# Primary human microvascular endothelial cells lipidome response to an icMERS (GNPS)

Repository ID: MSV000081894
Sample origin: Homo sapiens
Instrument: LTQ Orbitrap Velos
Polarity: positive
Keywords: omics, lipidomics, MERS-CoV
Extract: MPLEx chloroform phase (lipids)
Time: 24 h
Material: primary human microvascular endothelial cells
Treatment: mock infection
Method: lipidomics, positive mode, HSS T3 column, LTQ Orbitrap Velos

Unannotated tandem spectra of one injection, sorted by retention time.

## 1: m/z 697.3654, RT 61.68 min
323.2891|1.00  680.3765|0.65  679.7173|0.39  340.0319|0.34  678.7806|0.24  305.3233|0.20  641.5445|0.20  311.2668|0.11  566.6839|0.05  640.7523|0.03  578.5824|0.03  585.5350|0.03  639.7291|0.03.

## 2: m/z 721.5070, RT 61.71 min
184.0552|1.00  703.8019|0.23  365.3298|0.17  580.5251|0.14  366.3592|0.14  704.7841|0.13  185.0674|0.08  665.6162|0.07  702.7651|0.07  686.6454|0.05  309.3633|0.05  663.7163|0.04  685.6921|0.03  634.9373|0.03.

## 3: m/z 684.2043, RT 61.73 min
341.0183|1.00  359.0288|0.93  355.0706|0.72  221.0848|0.47  429.0892|0.46  225.0434|0.33  149.0451|0.32  285.0100|0.21  239.0952|0.18  281.0513|0.18  299.0622|0.16  400.9855|0.15  223.0641|0.08  266.9997|0.08.

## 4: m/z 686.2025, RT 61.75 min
361.0269|1.00  343.0164|0.97  359.0289|0.89  341.0184|0.86  357.0688|0.72  221.0849|0.68  149.0451|0.62  355.0706|0.60  342.0189|0.55  225.0435|0.55  360.0295|0.50  431.0871|0.47  356.0708|0.34  285.0098|0.29.

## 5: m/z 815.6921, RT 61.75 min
184.0891|1.00  797.8127|0.33  185.0860|0.28  630.6817|0.13  186.1306|0.09  629.7425|0.02  757.9257|0.02.

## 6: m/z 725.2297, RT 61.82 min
364.2971|1.00  707.7099|0.75  365.3079|0.50  669.5923|0.42  708.6049|0.34  361.3727|0.30  578.6313|0.28  706.7285|0.26  451.3686|0.25  577.6102|0.19  362.3726|0.17  425.4297|0.16  666.7216|0.14  668.6043|0.14.

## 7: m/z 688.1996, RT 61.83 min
431.1535|1.00  433.1384|0.84  432.1286|0.51  671.7208|0.40  283.2937|0.37  311.3643|0.30  255.2675|0.24  430.1367|0.20  357.0945|0.19  343.1696|0.15  670.8503|0.14  429.1089|0.13  359.0503|0.12  358.0990|0.08.

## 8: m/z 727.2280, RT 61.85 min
709.7822|1.00  708.7039|0.38  475.3226|0.34  670.6952|0.33  419.2653|0.31  388.3893|0.30  364.4282|0.29  363.2789|0.23  453.4168|0.22  309.1214|0.20  482.4125|0.17  454.3761|0.16  365.4130|0.14  634.7196|0.14.

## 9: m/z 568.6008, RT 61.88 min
300.3451|1.00  267.2968|0.12  268.2902|0.11  550.6328|0.10  549.6495|0.06  301.3178|0.05  328.3968|0.03  282.3352|0.03  272.3205|0.02.

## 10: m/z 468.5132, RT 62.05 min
450.5468|1.00  296.3297|0.36  451.5096|0.31  212.2427|0.25  314.3315|0.11  352.4300|0.10  297.3310|0.06.

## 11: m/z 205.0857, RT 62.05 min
163.1146|1.00  154.1107|0.94  111.9071|0.90  117.9644|0.89  96.9275|0.86  129.0217|0.84  171.1350|0.81  133.0614|0.69.

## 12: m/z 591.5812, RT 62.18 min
573.6036|1.00  535.5392|0.55  545.6940|0.17  574.5477|0.16  307.3472|0.12  309.3074|0.12  555.6204|0.11  310.3375|0.08  279.2328|0.07  151.1675|0.06  327.2440|0.06  533.6081|0.05  363.4109|0.05  237.2799|0.04.

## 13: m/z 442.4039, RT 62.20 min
338.3742|1.00  283.3561|0.05  339.0170|0.05  382.3538|0.05  424.5003|0.03.

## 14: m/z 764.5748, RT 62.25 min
491.4070|1.00  467.3512|0.67  575.5365|0.48  579.5526|0.32  184.0344|0.21  747.6931|0.14  729.6010|0.11  493.3741|0.08  465.3788|0.07  294.3092|0.07  255.2054|0.07  746.8418|0.06  185.0471|0.05  266.2459|0.04.

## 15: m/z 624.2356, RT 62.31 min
221.0847|1.00  225.0433|0.64  149.0451|0.38  239.0952|0.36  295.1033|0.36  281.0513|0.27  299.0620|0.25  207.0326|0.14  369.1223|0.11  355.0703|0.07  147.0659|0.07  167.0554|0.07  313.1142|0.05  209.0116|0.04.

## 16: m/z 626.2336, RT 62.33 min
221.0847|1.00  225.0432|0.68  149.0451|0.53  239.0952|0.40  223.0813|0.40  222.0850|0.26  227.0396|0.26  295.1034|0.25  281.0513|0.22  297.1009|0.20  226.0434|0.20  299.0622|0.18  241.0918|0.16  283.0487|0.15.

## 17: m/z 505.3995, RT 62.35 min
487.5515|1.00  151.1227|0.18  486.5363|0.17  137.1129|0.10  123.1236|0.09  488.4228|0.08  193.1614|0.08  469.4346|0.07  447.4908|0.06  235.2521|0.05  435.5161|0.05  407.4731|0.05  153.1452|0.05  253.3014|0.04.

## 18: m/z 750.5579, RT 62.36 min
184.0232|1.00  390.2449|0.88  364.2432|0.67  732.5350|0.40  603.6113|0.30  451.3182|0.27  387.3441|0.22  185.0409|0.21  361.2589|0.19  609.4618|0.18  733.6056|0.18  626.6025|0.15  565.6300|0.12  479.3848|0.11.

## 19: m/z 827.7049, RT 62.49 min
184.0845|1.00  810.7433|0.26  185.0437|0.16  687.7029|0.15  785.6600|0.05  643.6957|0.04.

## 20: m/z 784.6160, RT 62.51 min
392.3241|1.00  393.3275|0.68  184.0735|0.53  391.3211|0.51  643.6027|0.29  394.2991|0.08  95.0853|0.05  420.3554|0.04  295.3190|0.04  421.3598|0.03  294.3159|0.03  109.1011|0.03  121.1011|0.02  135.1170|0.02.

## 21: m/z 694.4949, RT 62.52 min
323.3323|1.00  309.2791|0.77  356.3896|0.73  311.2932|0.66  184.0726|0.37  95.0856|0.34  657.0009|0.30  409.2666|0.23  422.9868|0.22  455.0296|0.21  132.0036|0.20  242.3000|0.20  126.8299|0.19  325.2586|0.19.

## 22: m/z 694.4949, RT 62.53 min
676.7137|1.00  677.6309|0.74  659.7343|0.34  634.7009|0.24  636.7292|0.20  309.1978|0.19  675.8883|0.18  323.3096|0.15  658.5923|0.13  617.7145|0.13  311.2884|0.12  638.4970|0.11  409.3559|0.11  631.6813|0.10.

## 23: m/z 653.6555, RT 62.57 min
597.5400|1.00  635.7198|0.51  636.7089|0.17  595.6093|0.10  566.6113|0.07  541.4318|0.06  341.3957|0.06  617.5867|0.04  313.3391|0.04  369.4191|0.04  561.6573|0.04  625.7867|0.04  618.5703|0.03  579.5779|0.03.

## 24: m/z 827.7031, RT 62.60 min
184.0878|1.00  686.7499|0.26  809.8406|0.23  185.0765|0.03.

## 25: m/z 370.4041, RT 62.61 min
352.4045|1.00  353.4385|0.17  282.0487|0.05  281.0648|0.02.

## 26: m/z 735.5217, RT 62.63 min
184.0735|1.00  185.0772|0.11  124.9999|0.06  322.0139|0.05  95.0853|0.04.

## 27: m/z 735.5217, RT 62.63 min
379.3932|1.00  184.0538|0.95  718.2660|0.81  321.9808|0.72  361.3457|0.34  716.9428|0.11  185.1050|0.09  675.7292|0.06  677.7198|0.04  679.6180|0.04  700.6730|0.03  674.5561|0.03  699.7314|0.03  718.9656|0.03.

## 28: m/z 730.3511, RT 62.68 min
392.2687|1.00  364.3380|0.84  712.7430|0.63  711.7831|0.35  339.4065|0.22  367.4078|0.15  420.4374|0.07  184.2015|0.07  353.3774|0.06  390.2951|0.06  418.2266|0.05  697.8630|0.05  713.6254|0.04  674.6247|0.04.

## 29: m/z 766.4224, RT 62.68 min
184.0734|1.00  294.3157|0.68  295.3192|0.53  340.3202|0.10  102.1276|0.10  264.2674|0.06  339.2871|0.05  641.5880|0.04  296.3223|0.04  550.8638|0.04  202.0561|0.04  422.8275|0.04  200.0140|0.04  104.1393|0.04.

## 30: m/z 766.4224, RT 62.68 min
625.5377|1.00  295.3228|0.51  294.3452|0.49  641.6447|0.37  184.1443|0.33  581.6375|0.32  748.7358|0.31  749.7368|0.24  723.6429|0.21  586.7487|0.19  482.5031|0.17  747.9470|0.16  510.5252|0.14  236.1978|0.13.

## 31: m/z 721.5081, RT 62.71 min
184.0399|1.00  686.8038|0.21  580.6996|0.20  703.8051|0.17  704.7847|0.12  702.7972|0.11  185.0814|0.07  665.6025|0.05  663.8488|0.04  685.7662|0.03  675.7561|0.03  660.7245|0.02  661.7336|0.02  353.3388|0.02.

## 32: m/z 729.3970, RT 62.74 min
712.5191|1.00  353.3113|0.70  352.3733|0.57  711.8099|0.42  335.3549|0.26  342.1679|0.22  711.0778|0.13  354.3425|0.12  343.0332|0.10  334.6742|0.10  298.2585|0.09  341.1055|0.09  557.8159|0.07  355.3375|0.06.

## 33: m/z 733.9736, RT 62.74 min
184.0735|1.00  185.0772|0.14.

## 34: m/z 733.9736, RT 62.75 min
184.0500|1.00  715.6854|0.19  592.7343|0.09  716.8211|0.06  675.6111|0.06  185.0433|0.04  687.7585|0.04  697.7621|0.03  677.6193|0.03  645.8878|0.03  673.8254|0.03.

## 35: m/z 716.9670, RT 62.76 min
698.7169|1.00  699.7545|0.78  661.4928|0.30  680.7437|0.21  575.5953|0.19  657.7396|0.19  184.1116|0.19  656.6913|0.17  660.8220|0.12  585.6458|0.09  495.4021|0.08  658.6291|0.08  653.9133|0.07  309.2798|0.07.

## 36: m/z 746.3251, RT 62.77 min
605.6501|1.00  184.0633|0.62  727.7548|0.16  604.6948|0.08  728.7419|0.06  393.4450|0.04  392.4381|0.04  364.2242|0.04  379.3403|0.03  365.2598|0.03  378.2834|0.02  433.3715|0.02  685.8625|0.02  407.3470|0.02.

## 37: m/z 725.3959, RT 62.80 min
351.3838|1.00  708.3192|0.46  333.3648|0.26  340.0528|0.20  350.1101|0.02  706.6614|0.02.

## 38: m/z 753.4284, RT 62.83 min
392.3219|1.00  393.3007|0.95  735.6894|0.92  364.2565|0.60  734.7235|0.44  390.3508|0.38  696.6306|0.36  365.3165|0.35  697.6836|0.30  362.3715|0.29  361.2444|0.23  736.5290|0.22  612.6735|0.20  389.3506|0.17.

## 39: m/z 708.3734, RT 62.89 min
663.5308|1.00  690.7957|0.40  351.3994|0.26  691.6875|0.18  689.9114|0.18  673.4880|0.15  184.0527|0.11  652.6837|0.10  333.3879|0.09  340.1680|0.08  339.3723|0.07  494.6024|0.07  645.7772|0.06  651.7169|0.05.

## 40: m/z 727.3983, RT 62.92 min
353.3725|1.00  351.3784|0.95  710.4276|0.79  352.3683|0.56  333.4091|0.26  709.8184|0.20  339.9854|0.19  342.2018|0.13  707.8072|0.07  350.4241|0.07  165.1853|0.06  236.2919|0.05  251.2853|0.04  708.8624|0.04.

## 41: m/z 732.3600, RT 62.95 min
184.0567|1.00  714.6785|0.18  713.6848|0.16  475.3636|0.09  573.4908|0.09  574.5541|0.06  676.6462|0.05  671.6928|0.05  476.3268|0.04  601.6314|0.04  673.7220|0.04  715.7136|0.03  675.6976|0.03  658.8883|0.03.

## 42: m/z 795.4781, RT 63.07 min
778.3077|1.00  434.3127|0.43  435.3750|0.31  654.6063|0.29  184.0753|0.27  362.2123|0.08  361.2606|0.07  614.7198|0.07  776.8234|0.07  736.6442|0.05  264.2884|0.04  751.6422|0.04  653.6182|0.04  632.6893|0.03.

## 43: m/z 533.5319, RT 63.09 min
515.5603|1.00  365.4363|0.13  497.6516|0.11  281.2643|0.11  449.4431|0.10  379.3833|0.10  337.3208|0.10  351.3443|0.10  477.5612|0.09  393.4548|0.09  239.2328|0.09  309.3147|0.09  295.2977|0.09  475.4731|0.08.

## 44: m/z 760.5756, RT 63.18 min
184.0716|1.00  311.3052|0.38  283.2650|0.32  742.7256|0.32  447.3806|0.31  365.2643|0.22  393.3274|0.21  448.3762|0.19  619.6411|0.17  364.2745|0.17  392.3376|0.14  446.3839|0.13  741.7667|0.10  366.2825|0.10.

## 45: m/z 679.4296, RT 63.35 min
623.4122|1.00  567.3593|0.39  661.7311|0.11  511.3924|0.04  660.7570|0.04  662.6486|0.03  621.9792|0.02.

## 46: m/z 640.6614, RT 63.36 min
640.6600|1.00  296.3312|0.22  622.6531|0.16  538.5555|0.13  468.4775|0.12  552.5714|0.12  454.4619|0.11  524.5403|0.10  482.4936|0.10  496.5090|0.09  510.5249|0.08  566.5880|0.08  299.3187|0.06  408.4566|0.06.

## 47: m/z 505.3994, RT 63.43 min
488.5531|1.00  486.6831|0.50  123.1568|0.33  469.5457|0.33  137.1660|0.22  449.5075|0.20  111.1472|0.20  223.1032|0.15  179.2227|0.14  206.2166|0.12  155.1504|0.10  382.4432|0.09  169.1723|0.09  459.7390|0.09.

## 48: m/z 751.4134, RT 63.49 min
734.3513|1.00  339.9974|0.19  377.4081|0.11  695.7264|0.09  390.2789|0.09  732.9283|0.08  391.3851|0.07  566.2916|0.07  364.2544|0.07  184.0633|0.06  608.4075|0.05  594.1954|0.05  580.2368|0.05  650.2469|0.05.

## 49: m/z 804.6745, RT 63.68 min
184.0304|1.00  185.0627|0.19  680.6631|0.17  186.0585|0.04  761.6743|0.03  786.8176|0.02.

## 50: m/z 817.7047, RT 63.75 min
184.0509|1.00  799.7520|0.32  185.0518|0.26  186.0396|0.09  632.6465|0.04.

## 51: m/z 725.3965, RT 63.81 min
351.3405|1.00  708.3621|0.43  333.3229|0.29  707.7191|0.27  339.9668|0.21  706.8225|0.19  669.5698|0.08  538.4244|0.03  364.3372|0.03  365.2912|0.02.

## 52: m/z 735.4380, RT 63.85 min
594.6673|1.00  184.0331|0.36  379.3795|0.22  593.7227|0.15  718.4021|0.11  717.6711|0.09  322.0095|0.06  716.7687|0.05  185.1137|0.04  365.4095|0.02.

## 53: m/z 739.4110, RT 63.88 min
365.4220|1.00  722.2745|0.48  347.4107|0.33  340.0091|0.26  615.7216|0.09  720.9262|0.08  614.8040|0.07  683.6939|0.04  606.7413|0.04  593.6848|0.03.

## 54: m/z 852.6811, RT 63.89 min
184.0370|1.00  711.7188|0.33  793.8016|0.10  792.7664|0.09  482.6965|0.08  835.6118|0.08  834.8964|0.04  483.6830|0.03.

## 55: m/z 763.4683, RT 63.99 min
407.4530|1.00  389.4307|0.50  746.3110|0.35  184.0766|0.26  322.0047|0.22  621.7118|0.12  622.6957|0.10  578.5691|0.08  406.7791|0.06  744.8335|0.05  185.0586|0.03  620.7155|0.03.

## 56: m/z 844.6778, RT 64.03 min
184.0537|1.00  185.0407|0.13  660.6988|0.12  827.9689|0.05.

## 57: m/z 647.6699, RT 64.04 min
629.6301|1.00  289.2501|0.27  611.6408|0.27  341.3388|0.23  591.5143|0.17  193.1386|0.17  151.0937|0.13  363.2801|0.11  165.1129|0.10  630.6503|0.10  179.1536|0.08  601.6389|0.07  603.6904|0.06  137.0514|0.06.

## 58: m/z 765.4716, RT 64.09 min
407.4249|1.00  748.2628|0.79  408.4664|0.78  389.4526|0.38  580.7225|0.36  324.1503|0.28  322.1855|0.22  323.0856|0.21  709.7208|0.15  746.9741|0.11  632.6817|0.10  619.7830|0.09  730.8204|0.09  667.7079|0.08.

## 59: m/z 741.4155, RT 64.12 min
365.3784|1.00  467.4216|0.83  723.8575|0.80  468.3646|0.64  724.5611|0.60  367.4175|0.56  366.4192|0.55  722.8508|0.30  347.3680|0.28  341.9687|0.24  349.4216|0.22  340.0463|0.21  552.5536|0.19  348.3272|0.18.

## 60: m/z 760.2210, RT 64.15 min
184.0735|1.00  281.0514|0.23  299.0620|0.22  149.0450|0.18  417.0352|0.14  221.0846|0.13  341.0182|0.12  359.0285|0.11  415.0367|0.10  355.0702|0.10  283.0483|0.10  343.0161|0.10  301.0592|0.09  357.0682|0.09.

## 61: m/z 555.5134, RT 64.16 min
201.1295|1.00  173.1118|0.28  538.5748|0.12  537.5972|0.09  219.2181|0.08  520.6044|0.08  145.1005|0.08  243.1668|0.07  202.1754|0.05  499.4225|0.05  536.6981|0.04  203.2314|0.04  158.1803|0.03  187.1629|0.03.

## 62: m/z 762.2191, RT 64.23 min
184.0735|1.00  149.0451|0.16  283.0484|0.14  343.0154|0.12  301.0589|0.11  281.0513|0.10  361.0267|0.10  417.0349|0.10  185.0771|0.10  299.0620|0.10  357.0674|0.08  282.0513|0.07  300.0622|0.07  221.0844|0.07.

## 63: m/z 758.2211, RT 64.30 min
281.0513|1.00  299.0620|0.87  341.0182|0.72  149.0451|0.70  359.0287|0.67  415.0371|0.65  355.0704|0.52  221.0847|0.52  225.0433|0.34  239.0952|0.21  429.0887|0.19  344.9769|0.19  285.0099|0.14  147.0657|0.13.

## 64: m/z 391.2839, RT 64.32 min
148.9853|1.00  279.1453|0.83  113.1524|0.25  167.0058|0.19  71.0488|0.14  261.1092|0.13  373.3620|0.03  260.1289|0.02.

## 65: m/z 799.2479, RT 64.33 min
657.6993|1.00  739.7324|0.59  781.7997|0.59  184.0676|0.50  658.7200|0.41  780.8384|0.31  740.7367|0.27  615.7095|0.13  460.4126|0.13  378.2888|0.12  741.8689|0.10  763.8183|0.10  404.4371|0.10  421.4282|0.08.

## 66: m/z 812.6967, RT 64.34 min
184.0735|1.00  207.9984|0.16  420.3553|0.11  264.2686|0.09  421.3587|0.08  419.3513|0.06  95.0854|0.05  605.5496|0.05  109.1012|0.04  97.1009|0.04  124.9999|0.04  185.0772|0.04  120.9661|0.03  227.1281|0.03.

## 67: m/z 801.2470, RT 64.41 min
184.0544|1.00  659.6951|0.49  783.8725|0.46  782.7982|0.41  660.6920|0.20  645.6923|0.14  741.7696|0.12  742.8719|0.09  646.8290|0.08  740.7294|0.07  765.8243|0.05  658.2853|0.05  757.7158|0.05  745.1614|0.05.

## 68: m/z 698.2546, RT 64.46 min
221.0847|1.00  225.0433|0.72  149.0451|0.51  239.0952|0.42  281.0513|0.40  295.1032|0.37  299.0621|0.35  207.0326|0.15  369.1223|0.14  147.0658|0.10  355.0703|0.10  167.0554|0.08  313.1145|0.05  209.0120|0.04.

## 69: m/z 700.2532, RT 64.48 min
221.0847|1.00  225.0432|0.68  149.0450|0.60  239.0952|0.35  223.0813|0.32  281.0512|0.27  299.0620|0.26  222.0849|0.25  295.1033|0.23  227.0392|0.19  301.0588|0.18  226.0432|0.18  283.0485|0.18  297.1009|0.17.

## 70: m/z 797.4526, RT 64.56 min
184.0735|1.00  264.2686|0.43  265.2721|0.41  266.2754|0.13  253.2722|0.05  283.2823|0.04  185.0772|0.04  252.2688|0.04  282.2793|0.04  124.9998|0.04  618.6453|0.02.

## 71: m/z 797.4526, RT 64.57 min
780.3082|1.00  423.4167|0.86  616.6423|0.14  184.0431|0.07  615.7066|0.06  264.2601|0.06  265.2506|0.05  634.6804|0.05  778.6277|0.04  656.5985|0.04  738.6956|0.03  617.6705|0.03  614.5613|0.03  781.0292|0.02.

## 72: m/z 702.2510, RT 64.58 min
685.0502|1.00  371.1360|0.54  297.1046|0.47  683.8225|0.42  223.0791|0.39  221.0797|0.35  295.1003|0.27  373.1788|0.27  372.1759|0.26  222.1423|0.19  296.1034|0.19  370.1701|0.17  369.1055|0.17  298.2079|0.15.

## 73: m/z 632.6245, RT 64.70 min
265.2721|1.00  264.2689|0.98  283.2829|0.25  282.2795|0.25  266.2756|0.20  252.2692|0.13  253.2725|0.13  613.6119|0.09  632.6312|0.06  614.6158|0.06  284.2854|0.04  95.0854|0.04  121.1014|0.03  109.1012|0.03.

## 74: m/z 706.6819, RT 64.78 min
688.7659|1.00  580.4297|0.88  689.6824|0.83  648.6512|0.61  184.0642|0.57  601.5594|0.49  630.6613|0.38  407.4110|0.36  579.5369|0.32  671.7078|0.26  409.3334|0.25  650.6206|0.19  454.2916|0.12  646.8347|0.10.

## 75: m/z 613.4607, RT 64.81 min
501.3373|1.00  264.2689|0.88  445.2742|0.86  557.4000|0.80  265.2723|0.28  613.4637|0.27  500.3295|0.25  539.3890|0.15  389.2119|0.10  496.5467|0.08  483.3266|0.05  550.5938|0.02  556.3956|0.02.

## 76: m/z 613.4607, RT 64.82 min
557.3826|1.00  264.3177|0.35  501.3692|0.28  265.2744|0.08  445.3354|0.04  496.6013|0.04  539.4012|0.03  594.6645|0.03  550.6489|0.03  595.6490|0.02  558.1389|0.02.

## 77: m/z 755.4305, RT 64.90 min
379.3931|1.00  381.4667|0.61  380.4234|0.45  738.5951|0.42  361.4060|0.27  363.4226|0.23  340.1205|0.20  737.9722|0.17  362.4271|0.14  341.0846|0.14  342.0748|0.08  736.6329|0.05  378.1736|0.04  278.3113|0.03.

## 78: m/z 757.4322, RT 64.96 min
380.4114|1.00  739.9170|0.86  740.6554|0.68  379.4573|0.43  738.7488|0.28  697.8259|0.28  342.1197|0.21  364.4044|0.17  343.0936|0.13  721.8498|0.11  711.9249|0.11  699.8743|0.09  674.0220|0.09  615.9145|0.09.

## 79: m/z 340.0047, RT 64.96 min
276.0493|1.00  104.1005|0.22  322.3429|0.18  263.1244|0.17  219.0590|0.14  131.0433|0.06  123.0362|0.05  196.9624|0.04  304.2754|0.04  186.0584|0.03  227.1951|0.03  280.1712|0.03  120.9955|0.02  269.3080|0.02.

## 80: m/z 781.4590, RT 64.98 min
640.6832|1.00  639.7348|0.31  763.8030|0.19  392.3061|0.15  393.3307|0.10  764.7287|0.07  762.9138|0.06  420.4214|0.06  390.3752|0.05  391.3467|0.05  389.3235|0.04  606.6904|0.04  725.7562|0.04  724.7380|0.03.

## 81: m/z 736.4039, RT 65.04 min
184.0735|1.00  185.0774|0.24  255.1569|0.12  186.0785|0.10  197.1141|0.03  442.0235|0.02  590.0334|0.02  662.4416|0.02  632.6878|0.02  676.2350|0.02  714.8672|0.02  349.8302|0.02.

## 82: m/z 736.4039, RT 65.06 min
718.7202|1.00  701.6598|0.91  719.6433|0.76  184.0881|0.72  717.7385|0.61  551.6023|0.20  255.1525|0.19  700.8819|0.18  184.9873|0.13  595.6567|0.12  663.6190|0.12  676.6747|0.12  379.3504|0.11  679.6679|0.10.

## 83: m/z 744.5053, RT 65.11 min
603.5668|1.00  726.7538|0.45  184.0428|0.14  725.9328|0.08  474.4556|0.04  727.6703|0.03  406.3909|0.03  698.8526|0.03  708.8891|0.03  392.2754|0.03  670.7839|0.03  425.3207|0.03  714.7304|0.03  586.5999|0.03.

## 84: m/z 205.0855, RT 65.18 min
205.0859|1.00  149.1358|0.56  96.0377|0.42  155.1070|0.41  182.1496|0.40.

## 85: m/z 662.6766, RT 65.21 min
644.7240|1.00  462.4094|0.62  461.4009|0.27  607.4809|0.25  645.7097|0.19  490.5380|0.19  434.4011|0.13  440.3947|0.11  433.5009|0.07  518.5950|0.07  489.4934|0.06  626.8077|0.06  463.4561|0.06  606.4731|0.06.

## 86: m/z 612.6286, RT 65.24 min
262.2486|1.00  594.6548|0.10  264.2473|0.09  368.3819|0.07  595.5834|0.05  357.1300|0.04  356.1585|0.03  593.7301|0.03  354.9850|0.02  577.6998|0.02.

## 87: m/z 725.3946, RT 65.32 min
669.6416|1.00  351.2973|0.88  707.6472|0.63  708.3971|0.41  333.3957|0.27  364.2637|0.25  706.7750|0.21  339.8907|0.19  365.3075|0.16  668.9719|0.10  613.4768|0.09  539.4452|0.09  651.4686|0.08  515.2787|0.08.

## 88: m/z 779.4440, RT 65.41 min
762.5356|1.00  761.9180|0.27  339.9817|0.26  405.4202|0.17  371.0568|0.16  744.8138|0.14  650.2981|0.09  760.8417|0.08  566.3054|0.08  372.0408|0.08  594.3182|0.08  622.3348|0.08  580.2292|0.07  608.2470|0.07.

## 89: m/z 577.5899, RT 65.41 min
123.1169|1.00  109.1012|0.97  95.0854|0.68  137.1327|0.59  97.1010|0.56  111.1168|0.51  559.5829|0.51  149.1326|0.44  151.1484|0.39  121.1012|0.36  125.1325|0.31  163.1482|0.29  135.1172|0.27  107.0855|0.22.

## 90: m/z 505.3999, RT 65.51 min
487.5038|1.00  123.1646|0.13  375.4421|0.08  193.2011|0.07  403.3446|0.07  379.4630|0.07  459.6648|0.06  435.4178|0.06  447.3801|0.06  488.4248|0.06  461.3932|0.06  431.4720|0.05  125.1185|0.05  155.0845|0.04.

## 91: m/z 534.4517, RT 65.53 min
516.6156|1.00  296.3098|0.17  517.5743|0.16  515.7507|0.16  506.7157|0.13  498.5003|0.11  492.5521|0.08  478.5276|0.07  450.4793|0.07  436.4947|0.05  408.4656|0.05  137.1700|0.05  155.1614|0.05  350.4104|0.04.
